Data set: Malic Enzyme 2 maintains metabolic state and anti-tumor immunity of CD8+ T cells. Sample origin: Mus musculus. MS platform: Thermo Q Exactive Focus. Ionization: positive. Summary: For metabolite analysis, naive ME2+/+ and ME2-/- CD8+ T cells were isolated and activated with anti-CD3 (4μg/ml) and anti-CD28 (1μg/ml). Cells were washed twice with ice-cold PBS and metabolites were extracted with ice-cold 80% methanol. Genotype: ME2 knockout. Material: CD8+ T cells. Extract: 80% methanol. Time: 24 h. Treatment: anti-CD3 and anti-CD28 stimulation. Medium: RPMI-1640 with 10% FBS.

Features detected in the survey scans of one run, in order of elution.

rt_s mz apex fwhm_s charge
863 394.031 1.5e6 5 -
863 584.089 1.5e6 6 1
863 298.813 1.3e6 18 -
863 162.899 1.2e6 23 -
863 252.919 1.0e6 21 -
863 431.987 8.5e5 5 -
863 442.965 7.2e5 6 -
863 204.870 6.5e5 12 -
863 292.854 5.6e5 20 -
863 216.868 5.1e5 20 -
863 469.943 4.0e5 5 -
863 576.700 3.8e5 10 -
863 194.877 3.7e5 21 -
863 422.036 3.3e5 6 -
863 260.836 3.1e5 9 -
863 159.168 2.8e5 29 -
863 742.027 2.6e5 5 1
863 514.700 2.5e5 16 -
863 332.789 2.3e5 19 -
863 507.899 2.2e5 5 -
863 318.891 2.0e5 8 -
863 492.692 1.9e5 8 -
863 664.956 1.7e5 5 -
863 678.655 1.7e5 8 -
863 342.782 1.7e5 6 -
863 97.028 1.6e5 5 -
863 660.683 1.5e5 6 -
863 206.868 1.4e5 5 -
863 141.138 1.3e5 8 -
863 218.866 1.2e5 8 -
864 740.028 1.7e6 5 1
864 84.911 7.6e5 12 -
864 188.176 7.3e5 32 -
864 73.791 5.6e5 6 -
864 724.054 4.4e5 6 1
864 250.843 4.3e5 18 -
864 580.024 3.9e5 6 -
864 542.068 3.6e5 5 -
864 300.811 3.5e5 21 -
864 617.980 3.1e5 5 -
864 86.909 3.1e5 14 -
864 376.932 2.4e5 13 -
864 334.922 2.1e5 8 -
864 238.038 2.0e5 6 -
864 166.914 1.8e5 8 -
864 398.769 1.7e5 6 -
864 340.019 1.5e5 6 -
864 687.102 1.4e5 5 -
864 524.057 1.4e5 5 -
864 560.726 1.4e5 6 -
864 94.065 1.4e5 9 -
864 622.727 1.3e5 6 -
864 112.931 1.2e5 6 -
865 415.992 1.0e6 5 -
865 686.098 6.0e5 9 -
865 354.780 5.1e5 18 -
865 453.948 4.3e5 5 -
865 436.725 3.0e5 12 -
865 139.123 2.3e5 10 -
865 356.778 2.1e5 16 -
865 460.770 1.8e5 14 -
865 102.091 1.8e5 9 -
865 438.723 1.6e5 8 -
865 387.010 1.4e5 5 -
865 163.133 1.3e5 6 -
865 133.133 1.3e5 6 -
865 130.159 1.2e5 6 -
865 259.190 1.2e5 6 -
865 184.181 1.1e5 5 -
867 118.086 6.6e5 9 -
867 631.149 4.5e5 5 -
867 174.185 4.2e5 141 -
867 400.018 4.1e5 5 -
867 746.098 3.1e5 5 -
867 188.896 2.1e5 6 -
867 123.055 1.9e5 9 -
867 249.072 1.8e5 5 -
867 176.023 1.5e5 9 -
867 349.054 1.4e5 5 -
867 83.060 1.4e5 5 -
867 244.863 1.3e5 5 -
867 98.096 1.2e5 10 -
867 381.079 1.2e5 6 -
868 104.992 1.9e6 5 -
868 78.956 1.7e6 12 -
868 377.052 9.6e5 5 -
868 362.062 7.7e5 6 -
868 339.097 7.5e5 5 -
868 282.839 6.3e5 6 -
868 362.015 6.0e5 5 -
868 278.955 4.5e5 9 -
868 115.123 3.2e5 11 -
868 200.894 2.9e5 5 -
868 141.113 2.3e5 12 -
868 151.096 2.1e5 152 -
868 80.954 1.9e5 9 -
868 220.913 1.8e5 5 -
868 193.982 1.5e5 5 -
868 172.144 1.5e5 10 -
868 148.060 1.4e5 8 -
